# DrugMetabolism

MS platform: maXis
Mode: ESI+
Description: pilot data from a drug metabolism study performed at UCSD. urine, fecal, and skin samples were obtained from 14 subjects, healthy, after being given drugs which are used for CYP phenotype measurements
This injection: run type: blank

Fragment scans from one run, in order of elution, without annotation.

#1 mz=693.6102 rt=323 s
(155.0103, 5); (358.7697, 7); (359.9309, 7); (524.3019, 7); (554.1661, 4); (662.4362, 8);
(675.6021, 11); (676.6085, 13); (678.5940, 6); (693.6097, 100)

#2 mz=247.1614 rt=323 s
(124.0879, 100); (125.0863, 12); (150.0949, 4); (165.1119, 5); (189.1139, 13); (206.1439, 8);
(212.1483, 7); (231.1267, 4); (247.1619, 11)

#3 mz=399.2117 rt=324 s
(206.9843, 6); (210.0916, 8); (262.8162, 7); (270.9313, 7); (362.7905, 8); (377.2816, 8);
(379.3137, 9); (380.3220, 9); (397.3302, 12); (399.2140, 100)

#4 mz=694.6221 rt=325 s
(271.1137, 13); (407.2743, 11); (439.3193, 11); (450.8874, 11); (520.3558, 12); (675.6008, 23);
(675.6848, 10); (677.5831, 11); (691.5056, 13); (694.6194, 100)

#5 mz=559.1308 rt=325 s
(218.9257, 5); (301.2131, 5); (302.8034, 5); (355.0569, 7); (357.0648, 5); (408.9185, 6);
(487.3761, 5); (556.3815, 6); (556.4638, 5); (559.1339, 100)

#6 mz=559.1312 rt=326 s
(207.0317, 1); (223.0648, 2); (224.0619, 2); (283.0417, 2); (299.0806, 2); (301.2165, 4);
(357.0690, 3); (358.0769, 2); (373.1052, 4); (559.1324, 100)

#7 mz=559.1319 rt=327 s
(168.9988, 3); (184.8878, 3); (301.2159, 4); (344.7766, 3); (356.0761, 5); (357.0651, 6);
(358.0800, 3); (375.0937, 3); (506.1270, 3); (559.1285, 100)

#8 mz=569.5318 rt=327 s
(99.0626, 9); (282.2899, 13); (283.2809, 14); (295.2822, 8); (300.3100, 17); (311.3057, 10);
(361.2083, 9); (551.5328, 11); (566.6383, 8); (569.5343, 100)

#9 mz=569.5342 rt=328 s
(282.2921, 20); (283.2816, 21); (299.2391, 11); (300.3080, 11); (308.8202, 13); (470.9904, 11);
(566.5684, 30); (567.3461, 12); (567.5793, 19); (569.5385, 100)

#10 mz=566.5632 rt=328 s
(198.8790, 17); (281.3002, 62); (282.2813, 40); (299.3049, 45); (309.3289, 32); (310.3158, 29);
(311.3130, 41); (327.3363, 100); (493.2508, 16); (566.5691, 46)

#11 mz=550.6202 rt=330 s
(223.0707, 7); (296.9156, 6); (311.2214, 8); (316.8410, 7); (372.3402, 7); (405.2130, 8);
(410.7942, 7); (412.8717, 6); (471.7507, 11); (550.6267, 100)

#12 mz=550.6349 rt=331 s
(107.9661, 8); (198.8601, 11); (243.9401, 8); (298.3490, 19); (434.7511, 8); (438.7665, 8);
(487.9617, 10); (509.7277, 10); (548.4297, 14); (550.6356, 100)

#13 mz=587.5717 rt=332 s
(79.9019, 77); (202.0060, 59); (202.0630, 61); (272.9918, 59); (301.7231, 100); (382.9666, 66);
(384.8633, 52); (473.3449, 55); (551.3318, 55); (551.9391, 73)

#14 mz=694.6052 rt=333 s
(136.0458, 29); (345.8506, 34); (359.1480, 29); (437.2933, 33); (439.3171, 35); (575.3401, 22);
(674.8021, 27); (675.5994, 100); (677.5957, 80); (692.9797, 23)

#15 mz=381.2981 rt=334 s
(145.0411, 7); (177.1609, 6); (185.1767, 9); (209.1177, 7); (240.1131, 9); (296.7943, 7);
(298.9656, 10); (347.9897, 7); (356.0482, 8); (381.3009, 100)

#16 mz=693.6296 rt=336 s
(184.8936, 33); (205.1542, 33); (318.8887, 38); (381.3061, 30); (439.3212, 43); (524.8952, 31);
(665.1368, 34); (675.6084, 100); (676.6120, 89); (691.7129, 58)

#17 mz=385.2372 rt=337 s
(136.0430, 7); (198.8607, 7); (268.7795, 9); (302.2119, 10); (317.2027, 12); (321.3359, 10);
(338.3390, 48); (383.1924, 13); (383.3186, 36); (385.2382, 100)

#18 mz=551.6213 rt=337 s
(80.9477, 81); (155.0655, 58); (247.0308, 60); (254.2423, 71); (363.3329, 75); (438.2217, 100);
(439.0373, 60); (513.3651, 65); (524.1608, 62); (549.6130, 98)

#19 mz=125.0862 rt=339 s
(83.0580, 100); (115.9621, 44)

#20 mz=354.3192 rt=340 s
(77.0049, 26); (99.0617, 13); (127.0981, 9); (129.0723, 11); (131.0883, 16); (147.0843, 21);
(313.2906, 25); (331.3069, 100); (332.3095, 37); (354.3212, 29)

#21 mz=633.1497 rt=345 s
(223.0650, 2); (225.0627, 2); (299.0764, 2); (356.0712, 4); (357.0655, 3); (358.0690, 3);
(371.1010, 3); (373.1016, 4); (431.0842, 2); (633.1506, 100)

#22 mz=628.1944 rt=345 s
(223.0648, 62); (224.0650, 22); (266.9983, 22); (285.0075, 23); (299.0604, 20); (355.0691, 85);
(356.0708, 29); (371.1013, 100); (372.1046, 36); (373.0970, 25)

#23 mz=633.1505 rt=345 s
(223.0659, 2); (224.0682, 2); (355.0724, 3); (356.0742, 2); (357.0678, 3); (372.1009, 2);
(373.1008, 5); (375.0898, 2); (447.1152, 3); (633.1502, 100)

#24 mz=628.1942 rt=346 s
(223.0643, 61); (297.0838, 24); (299.0605, 34); (355.0721, 100); (356.0739, 26); (359.0291, 24);
(371.1032, 75); (372.1021, 30); (373.1030, 40); (445.1196, 27)

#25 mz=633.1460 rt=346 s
(225.0650, 6); (282.0531, 4); (310.1448, 4); (355.0749, 5); (357.0697, 8); (358.0743, 4);
(372.1129, 8); (373.0990, 7); (374.1022, 3); (633.1501, 100)

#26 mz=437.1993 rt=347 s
(80.9458, 13); (184.9509, 12); (207.0256, 7); (269.0851, 12); (319.0866, 9); (327.0111, 7);
(381.3252, 5); (398.7185, 6); (434.2986, 12); (437.1954, 100)

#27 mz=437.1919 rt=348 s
(80.9465, 15); (187.1124, 7); (191.1066, 7); (196.9929, 7); (201.1976, 5); (299.1714, 7);
(376.7267, 7); (434.7267, 5); (435.3795, 5); (437.1969, 100)

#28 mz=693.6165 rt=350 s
(411.2778, 4); (413.2657, 4); (587.3536, 4); (633.1520, 4); (675.5994, 20); (676.6049, 7);
(677.5862, 12); (691.3630, 6); (691.4362, 4); (693.6165, 100)

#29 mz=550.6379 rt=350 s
(205.0407, 70); (208.9895, 72); (273.2563, 80); (315.0513, 63); (328.8181, 100); (436.9141, 85);
(466.9680, 78); (489.3876, 80); (506.7668, 72); (547.3848, 85)

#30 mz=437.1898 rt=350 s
(140.9033, 9); (155.1533, 10); (177.0912, 16); (177.1307, 8); (184.8897, 10); (218.2214, 8);
(245.0801, 8); (319.3005, 8); (349.1684, 9); (437.1953, 100)

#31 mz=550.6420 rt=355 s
(247.8889, 45); (251.1272, 41); (253.1140, 40); (295.1132, 39); (298.3649, 41); (306.1235, 42);
(321.0351, 61); (413.2802, 41); (531.4854, 40); (548.6075, 100)

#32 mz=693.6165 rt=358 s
(89.9905, 4); (222.9397, 6); (369.7971, 4); (374.9132, 4); (439.3147, 9); (675.6013, 17);
(676.6002, 12); (678.1931, 4); (679.0038, 6); (693.6152, 100)

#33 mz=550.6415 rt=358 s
(83.0197, 76); (107.9671, 67); (123.0431, 78); (132.9864, 62); (182.0495, 80); (217.9286, 84);
(337.1611, 67); (423.1872, 73); (513.2045, 69); (548.0577, 100)

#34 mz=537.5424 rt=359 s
(207.0348, 21); (249.2160, 21); (256.8184, 22); (281.2959, 94); (282.2848, 82); (299.3080, 82);
(300.3100, 29); (489.8064, 35); (498.9626, 21); (537.5355, 100)

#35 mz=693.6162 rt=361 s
(152.9992, 5); (193.0810, 4); (206.9023, 6); (286.8091, 5); (524.9058, 4); (599.5018, 5);
(675.6016, 9); (677.6130, 7); (690.5070, 7); (693.6117, 100)

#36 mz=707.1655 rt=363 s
(298.9894, 4); (357.0742, 6); (374.1113, 6); (513.4654, 5); (644.0123, 9); (659.7749, 4);
(659.9646, 4); (703.5422, 4); (705.5190, 4); (707.1724, 100)

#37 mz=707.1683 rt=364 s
(223.0676, 2); (267.0009, 1); (299.0602, 1); (300.0650, 1); (357.0735, 2); (360.0350, 1);
(371.1010, 2); (431.0850, 2); (447.1122, 1); (707.1696, 100)

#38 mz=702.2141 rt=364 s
(281.0507, 38); (297.0862, 39); (355.0711, 100); (356.0695, 48); (357.0647, 39); (371.1027, 98);
(372.1065, 38); (429.0919, 58); (430.0962, 37); (445.1232, 50)

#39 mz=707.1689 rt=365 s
(299.0764, 1); (300.0674, 1); (355.0721, 1); (356.0731, 2); (357.0633, 1); (372.0997, 3);
(373.0955, 3); (431.0900, 2); (447.1201, 2); (707.1691, 100)

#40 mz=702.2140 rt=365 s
(223.0659, 46); (224.0650, 23); (297.0824, 29); (299.0667, 31); (355.0694, 52); (356.0685, 30);
(371.1002, 100); (372.1120, 30); (445.1231, 47); (446.1166, 26)

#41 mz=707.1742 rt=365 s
(225.0594, 4); (284.8204, 2); (300.8945, 2); (355.0685, 2); (371.0971, 2); (373.1027, 4);
(382.7824, 2); (431.0839, 5); (579.0135, 2); (707.1691, 100)

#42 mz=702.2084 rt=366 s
(153.8802, 39); (254.8297, 52); (299.0631, 40); (341.0196, 56); (355.0689, 100); (359.0280, 39);
(371.1054, 99); (372.1103, 37); (445.1133, 39); (559.5169, 49)

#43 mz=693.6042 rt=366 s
(414.9935, 62); (447.3449, 51); (461.3337, 57); (519.2849, 56); (560.5205, 61); (634.1604, 65);
(667.8386, 51); (675.6111, 100); (676.5986, 78); (677.5921, 56)

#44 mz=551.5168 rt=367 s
(123.1156, 58); (148.0898, 74); (158.9654, 63); (281.2998, 100); (282.2774, 57); (296.2833, 55);
(297.2613, 75); (348.9851, 62); (454.8117, 69); (551.5140, 75)

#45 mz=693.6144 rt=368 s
(196.8666, 5); (231.9764, 5); (258.8147, 5); (282.0757, 6); (351.1894, 5); (439.3181, 8);
(675.6040, 11); (676.6215, 11); (677.5966, 9); (693.6129, 100)

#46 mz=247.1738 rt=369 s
(124.0881, 100); (125.0900, 6); (148.0875, 14); (157.0849, 6); (162.9089, 5); (165.1134, 6);
(182.9603, 4); (189.1142, 6); (191.0784, 5); (203.0915, 6)

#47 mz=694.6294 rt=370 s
(177.0125, 11); (184.8902, 20); (190.8937, 16); (256.1928, 13); (269.1334, 11); (439.3161, 14);
(517.7097, 13); (675.5953, 36); (676.5910, 20); (694.6191, 100)

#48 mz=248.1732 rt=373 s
(80.9421, 8); (82.9429, 5); (124.0870, 100); (125.0875, 8); (148.0863, 5); (165.1115, 3);
(206.1444, 6); (207.1413, 3)

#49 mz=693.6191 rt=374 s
(80.9460, 9); (107.9702, 6); (136.0471, 6); (185.8859, 6); (626.3029, 6); (636.8945, 6);
(675.6163, 11); (678.5706, 9); (691.4468, 6); (693.6141, 100)

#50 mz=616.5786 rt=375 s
(190.9758, 47); (227.9254, 33); (267.9410, 38); (287.9432, 51); (331.9581, 28); (393.9764, 70);
(477.9945, 42); (540.0054, 100); (558.0243, 38); (560.5387, 36)

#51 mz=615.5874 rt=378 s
(181.0874, 10); (278.8040, 9); (305.9096, 11); (429.8972, 10); (542.6891, 13); (544.6856, 9);
(559.5203, 14); (585.8552, 12); (587.5225, 9); (615.5797, 100)

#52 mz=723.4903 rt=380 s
(440.1963, 7); (551.3348, 7); (607.3922, 16); (608.3916, 6); (609.3960, 4); (663.4556, 33);
(664.4631, 8); (685.4364, 100); (686.4373, 26); (686.5176, 5)

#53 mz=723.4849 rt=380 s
(439.2035, 11); (496.2754, 9); (551.3260, 10); (607.3908, 20); (663.4526, 42); (664.4567, 9);
(665.4504, 6); (685.4385, 100); (686.4375, 35); (687.4415, 6)

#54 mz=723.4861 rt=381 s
(495.2702, 6); (496.2680, 4); (551.3287, 12); (607.3873, 13); (663.4573, 38); (664.4548, 15);
(665.4533, 5); (685.4352, 100); (686.4377, 30); (687.4341, 6)

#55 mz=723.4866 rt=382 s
(383.1467, 5); (495.2792, 7); (551.3346, 8); (552.3359, 5); (607.3915, 17); (608.4069, 6);
(663.4575, 36); (664.4579, 19); (685.4354, 100); (686.4418, 29)

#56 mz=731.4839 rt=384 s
(213.9776, 12); (282.9107, 15); (308.8683, 16); (349.8268, 13); (375.2448, 11); (685.4423, 24);
(686.4399, 80); (687.4456, 100); (688.4423, 24); (692.4031, 13)

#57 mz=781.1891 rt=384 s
(124.0903, 8); (281.0546, 15); (284.8121, 10); (285.0068, 10); (343.0454, 8); (356.0682, 11);
(415.1952, 9); (587.5466, 8); (607.3869, 8); (781.1879, 100)

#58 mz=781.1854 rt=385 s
(300.0588, 5); (356.0693, 6); (357.0717, 6); (372.1079, 9); (373.0876, 6); (430.0933, 5);
(431.0906, 6); (447.1315, 4); (505.1140, 5); (781.1862, 100)

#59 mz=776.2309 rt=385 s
(223.0674, 36); (281.0537, 33); (297.0864, 54); (299.0644, 50); (341.0177, 27); (355.0695, 87);
(356.0681, 38); (371.1045, 100); (372.1012, 74); (429.0914, 38)

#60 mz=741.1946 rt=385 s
(147.0660, 35); (239.0922, 24); (281.0525, 39); (299.0641, 100); (300.0667, 23); (355.0672, 25);
(504.1074, 28); (505.1122, 23); (685.4348, 24); (686.4404, 28)

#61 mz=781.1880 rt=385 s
(223.0651, 4); (299.0659, 3); (355.0684, 4); (356.0724, 3); (358.0688, 3); (371.1058, 7);
(372.1017, 6); (373.1020, 5); (429.0960, 3); (781.1887, 100)

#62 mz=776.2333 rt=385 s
(223.0648, 51); (297.0856, 25); (299.0647, 30); (355.0705, 88); (359.0269, 29); (371.1029, 100);
(372.1054, 27); (373.0996, 26); (429.0875, 46); (445.1216, 42)

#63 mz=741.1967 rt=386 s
(281.0525, 75); (299.0647, 100); (341.0195, 43); (355.0657, 36); (359.0275, 65); (416.0359, 39);
(429.0900, 32); (503.1093, 58); (504.1069, 42); (685.4379, 32)

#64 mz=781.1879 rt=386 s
(299.0638, 4); (301.0633, 3); (355.0697, 5); (357.0683, 3); (371.1064, 5); (372.0949, 5);
(373.0979, 4); (374.0988, 3); (446.1243, 4); (781.1895, 100)

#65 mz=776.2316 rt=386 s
(223.0664, 38); (299.0660, 33); (355.0698, 100); (356.0725, 39); (357.0688, 36); (359.0347, 28);
(371.1002, 95); (372.1053, 29); (429.0891, 40); (445.1198, 33)

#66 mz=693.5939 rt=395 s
(146.9169, 42); (354.9818, 46); (439.0559, 45); (440.3198, 86); (450.3251, 55); (593.1983, 51);
(623.3342, 44); (675.5933, 100); (676.6231, 72); (689.8104, 53)

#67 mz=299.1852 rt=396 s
(80.9479, 8); (162.9150, 10); (218.8836, 7); (242.8502, 5); (256.2656, 9); (257.1143, 6);
(280.1922, 7); (283.2652, 7); (297.2032, 8); (299.1820, 100)

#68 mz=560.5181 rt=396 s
(107.9667, 34); (223.0917, 19); (272.9460, 17); (275.9349, 18); (281.3152, 22); (284.9942, 20);
(309.3350, 18); (339.9321, 19); (402.8136, 17); (560.5156, 100)

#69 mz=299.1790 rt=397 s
(80.9475, 100); (90.9744, 42); (133.1724, 52); (232.0861, 48); (254.9490, 33); (259.1650, 40);
(279.1004, 31); (282.0192, 27); (283.1806, 45); (297.2339, 27)

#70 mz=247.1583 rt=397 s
(80.9470, 25); (124.0443, 8); (124.0873, 100); (125.0918, 6); (128.9618, 4); (148.0865, 4);
(165.1185, 9); (189.1043, 6); (206.1392, 12); (237.9007, 8)

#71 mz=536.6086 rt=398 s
(221.0820, 12); (231.9804, 16); (281.2931, 13); (282.2795, 70); (299.3058, 38); (363.7910, 15);
(471.7991, 20); (489.8089, 34); (521.1492, 16); (536.6127, 100)

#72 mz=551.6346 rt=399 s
(107.9668, 14); (132.9921, 13); (185.1540, 16); (198.0604, 14); (257.9704, 14); (282.2766, 14);
(298.3499, 18); (314.7484, 15); (323.2348, 15); (551.6346, 100)

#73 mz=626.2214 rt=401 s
(107.9716, 4); (226.9641, 4); (372.0971, 4); (393.9874, 5); (511.1322, 4); (541.0098, 7);
(559.0311, 8); (622.0344, 12); (623.0331, 100); (624.0289, 19)

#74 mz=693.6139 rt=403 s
(119.0869, 5); (187.9953, 4); (233.0351, 5); (486.8970, 4); (493.2156, 5); (673.1719, 4);
(675.5112, 5); (675.5983, 10); (677.5917, 7); (693.6138, 100)

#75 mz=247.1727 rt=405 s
(80.9446, 19); (115.9624, 10); (124.0874, 100); (129.9463, 7); (135.9724, 8); (162.9640, 6);
(166.1212, 8); (187.9845, 13); (204.1497, 6); (237.8810, 5)

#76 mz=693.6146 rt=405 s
(107.9692, 8); (162.0180, 6); (371.1605, 6); (408.0849, 6); (439.3146, 27); (526.0044, 7);
(675.4716, 6); (675.6132, 17); (677.5901, 7); (693.6155, 100)

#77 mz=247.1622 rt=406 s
(80.9491, 8); (83.0608, 5); (124.0870, 100); (125.0763, 6); (125.0904, 9); (144.9877, 6);
(151.9653, 7); (163.9055, 6); (165.1132, 5); (230.1461, 6)

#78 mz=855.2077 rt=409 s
(225.0493, 12); (355.0672, 7); (357.0667, 5); (358.0700, 8); (371.1028, 16); (372.1041, 5);
(373.1099, 8); (430.0842, 4); (528.9046, 5); (855.2083, 100)

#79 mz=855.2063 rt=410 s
(223.0643, 3); (355.0721, 5); (356.0711, 5); (371.1051, 10); (372.0953, 7); (373.0952, 7);
(445.1170, 4); (446.1216, 4); (853.2352, 4); (855.2065, 100)

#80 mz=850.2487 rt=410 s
(281.0485, 36); (355.0718, 100); (356.0704, 29); (357.0743, 28); (359.0290, 29); (371.1002, 59);
(372.1031, 29); (429.0932, 25); (430.0841, 23); (445.1271, 34)

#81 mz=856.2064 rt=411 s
(300.0653, 4); (355.0705, 6); (357.0642, 7); (361.0242, 4); (372.1066, 8); (373.0959, 5);
(374.0960, 4); (445.1268, 4); (447.1136, 5); (856.2075, 100)

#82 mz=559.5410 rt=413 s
(181.9937, 48); (208.8905, 49); (237.1107, 51); (241.1144, 48); (256.8179, 51); (263.1300, 46);
(322.9551, 49); (390.9083, 51); (478.9585, 51); (557.4974, 100)

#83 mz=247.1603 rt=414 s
(80.9472, 4); (124.0874, 100); (153.9806, 5); (163.9653, 4); (164.9578, 10); (165.0116, 5);
(165.1136, 8); (187.0818, 5); (187.9966, 5); (206.1395, 6)

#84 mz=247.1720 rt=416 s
(90.9779, 9); (124.0876, 100); (125.0877, 13); (148.0912, 14); (182.9648, 8); (187.0979, 8);
(189.1137, 9); (201.0283, 8); (221.9249, 8); (247.1730, 30)

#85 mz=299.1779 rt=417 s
(150.9665, 88); (165.1665, 54); (211.0137, 66); (253.1817, 100); (257.0055, 46); (297.1970, 80)

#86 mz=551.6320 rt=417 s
(181.0830, 11); (195.9704, 14); (233.1117, 14); (300.9212, 13); (377.7822, 11); (434.9887, 19);
(439.8057, 12); (532.9700, 12); (548.3444, 11); (551.6308, 100)

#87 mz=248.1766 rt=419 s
(82.9434, 8); (87.0567, 8); (90.9749, 6); (124.0864, 100); (125.0895, 10); (148.0852, 15);
(165.1177, 10); (189.1109, 9); (206.1430, 29); (206.8634, 6)

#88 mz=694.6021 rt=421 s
(184.8876, 49); (290.9611, 63); (425.3211, 61); (437.1546, 57); (439.3328, 58); (441.9125, 52);
(520.2625, 54); (621.6666, 55); (636.4705, 52); (675.6052, 100)

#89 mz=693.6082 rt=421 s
(80.9473, 6); (216.9230, 7); (332.9651, 7); (407.1800, 6); (437.2087, 6); (439.3105, 16);
(445.2566, 6); (474.3211, 6); (676.6047, 16); (693.6092, 100)

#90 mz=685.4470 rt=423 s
(119.0855, 100); (256.8172, 83); (300.1234, 90); (331.9447, 85); (401.7550, 85); (465.7466, 77);
(500.9705, 87); (518.9931, 83); (575.9752, 95); (683.4360, 95)

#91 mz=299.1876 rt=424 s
(90.9743, 67); (123.9426, 78); (158.9650, 100); (162.9072, 63); (172.9788, 43); (175.0017, 49);
(253.1839, 65); (297.2786, 92)

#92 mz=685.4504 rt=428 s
(80.9455, 100); (220.8600, 65); (294.9324, 87); (325.2780, 65); (394.7925, 81); (429.7778, 81);
(431.0708, 70); (454.9731, 81); (520.6364, 72); (582.6620, 80)

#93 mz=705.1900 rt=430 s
(80.9465, 15); (148.9863, 13); (226.9422, 12); (297.0905, 17); (453.2462, 12); (462.2161, 13);
(477.7795, 12); (493.3143, 12); (665.4477, 13); (705.1887, 100)

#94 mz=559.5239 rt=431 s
(190.9003, 9); (224.0226, 8); (241.0285, 8); (259.9511, 8); (299.1170, 7); (303.9078, 14);
(317.9051, 9); (440.3679, 10); (557.4410, 15); (559.5199, 100)

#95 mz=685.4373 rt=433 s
(84.9136, 12); (355.0718, 12); (362.0392, 18); (377.8277, 12); (450.2853, 11); (452.8695, 11);
(608.9717, 10); (680.4464, 10); (683.4368, 12); (685.4416, 100)

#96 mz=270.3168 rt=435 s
(90.9733, 9); (199.0029, 8); (213.0170, 5); (223.9638, 7); (233.0797, 12); (252.1570, 7);
(270.3187, 100)

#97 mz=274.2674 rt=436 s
(80.9459, 50); (81.0199, 61); (104.9936, 100); (107.9633, 82); (208.8871, 66); (216.9213, 58);
(249.0471, 71)

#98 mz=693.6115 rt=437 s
(158.9631, 5); (178.0605, 5); (197.0047, 5); (314.1915, 6); (421.8184, 5); (439.3175, 9);
(675.6147, 11); (677.5862, 7); (691.4555, 5); (693.6176, 100)

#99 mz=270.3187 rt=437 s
(80.9458, 4); (186.2299, 8); (186.8120, 7); (190.8093, 6); (210.9958, 4); (213.0163, 13);
(224.9799, 4); (228.1179, 4); (231.1981, 6); (270.3167, 100)

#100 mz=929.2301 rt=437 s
(314.7776, 11); (352.9049, 11); (355.0690, 13); (358.0743, 13); (360.0233, 12); (372.1013, 17);
(490.8327, 17); (553.9998, 12); (926.5749, 21); (929.2193, 100)
